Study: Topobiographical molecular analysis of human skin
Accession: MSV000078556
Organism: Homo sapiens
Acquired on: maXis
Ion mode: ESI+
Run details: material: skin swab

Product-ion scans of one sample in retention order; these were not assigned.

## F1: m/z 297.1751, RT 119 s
79.914[6%] | 123.052[8%] | 142.016[9%] | 151.048[16%] | 152.031[17%] | 169.059[51%] | 169.081[9%] | 194.044[9%] | 195.039[20%] | 211.068[47%] | 211.145[6%] | 212.071[7%] | 234.107[6%] | 251.139[7%] | 252.121[13%] | 262.105[21%] | 279.130[88%] | 280.115[100%]

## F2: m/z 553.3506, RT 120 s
111.079[7%] | 116.016[8%] | 129.065[6%] | 130.049[9%] | 144.010[6%] | 147.073[6%] | 162.021[15%] | 163.024[4%] | 257.149[72%] | 258.151[10%] | 262.112[29%] | 275.160[93%] | 276.162[18%] | 279.137[100%] | 280.140[12%] | 281.132[5%] | 281.169[5%] | 297.142[5%]

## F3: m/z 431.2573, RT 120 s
124.007[9%] | 129.064[13%] | 130.049[16%] | 147.075[18%] | 183.042[28%] | 201.055[19%] | 223.093[12%] | 225.117[11%] | 233.081[20%] | 257.150[100%] | 258.152[15%] | 271.090[10%] | 275.158[83%] | 276.166[15%] | 329.111[13%] | 365.150[8%] | 410.123[8%] | 429.739[12%]

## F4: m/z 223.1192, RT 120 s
115.072[59%] | 133.089[57%] | 141.089[68%] | 151.038[54%] | 162.069[68%] | 165.085[65%] | 176.075[59%] | 177.055[57%] | 177.093[54%] | 179.061[65%] | 183.028[57%] | 185.019[100%] | 189.020[59%] | 192.047[78%] | 204.038[57%] | 205.082[57%] | 207.106[73%] | 221.079[57%]

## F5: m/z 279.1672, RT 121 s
116.018[8%] | 130.055[6%] | 132.070[5%] | 134.031[5%] | 144.010[21%] | 149.075[10%] | 153.096[5%] | 159.080[8%] | 162.022[100%] | 163.028[8%] | 164.016[10%] | 167.021[6%] | 181.021[5%] | 188.013[6%] | 223.094[6%] | 244.100[5%] | 262.112[24%] | 266.098[5%]

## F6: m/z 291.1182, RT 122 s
97.068[5%] | 115.052[5%] | 123.044[60%] | 124.046[9%] | 130.045[5%] | 139.039[100%] | 140.039[13%] | 144.008[6%] | 145.053[5%] | 147.043[12%] | 151.037[5%] | 162.021[20%] | 165.055[29%] | 169.051[6%] | 207.065[15%] | 258.080[10%] | 273.076[6%] | 276.089[12%]

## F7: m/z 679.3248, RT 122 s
148.944[6%] | 159.073[6%] | 198.006[5%] | 215.037[6%] | 248.071[5%] | 257.149[5%] | 293.116[6%] | 303.091[5%] | 337.104[53%] | 338.105[7%] | 365.135[100%] | 366.136[33%] | 398.101[5%] | 501.154[5%] | 516.141[6%] | 629.295[6%] | 637.591[6%] | 662.295[5%]

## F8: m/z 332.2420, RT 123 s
95.044[7%] | 105.033[52%] | 106.038[8%] | 111.081[6%] | 130.095[6%] | 139.044[6%] | 144.102[6%] | 149.059[100%] | 150.065[18%] | 160.033[7%] | 160.992[8%] | 168.082[6%] | 170.114[6%] | 181.051[6%] | 208.059[7%] | 298.147[6%] | 304.137[6%] | 325.053[6%]

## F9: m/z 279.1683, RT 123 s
116.016[11%] | 130.049[4%] | 144.011[14%] | 159.084[11%] | 162.022[100%] | 163.024[3%] | 164.017[7%] | 179.048[4%] | 262.111[41%] | 263.112[5%]

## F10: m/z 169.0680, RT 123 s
93.034[8%] | 97.031[4%] | 107.036[4%] | 109.029[24%] | 110.034[8%] | 111.008[24%] | 112.010[8%] | 112.044[7%] | 113.023[5%] | 113.961[6%] | 116.033[5%] | 123.078[6%] | 125.059[14%] | 126.030[31%] | 138.045[8%] | 141.054[100%] | 142.058[16%] | 151.038[13%]

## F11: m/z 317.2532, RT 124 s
105.033[26%] | 111.078[11%] | 127.086[6%] | 144.111[8%] | 149.059[100%] | 150.062[18%] | 151.065[5%] | 171.098[53%] | 172.104[4%] | 189.134[14%] | 194.061[5%] | 215.111[7%] | 226.105[5%] | 231.146[19%] | 257.184[5%] | 282.182[23%] | 299.205[16%] | 300.182[5%]

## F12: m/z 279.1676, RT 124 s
101.066[4%] | 112.042[4%] | 115.060[4%] | 116.016[19%] | 124.088[5%] | 130.048[20%] | 131.051[8%] | 143.073[4%] | 144.010[17%] | 145.015[4%] | 146.008[4%] | 159.081[8%] | 162.022[100%] | 163.022[6%] | 164.018[5%] | 244.100[21%] | 262.110[52%] | 263.113[17%]
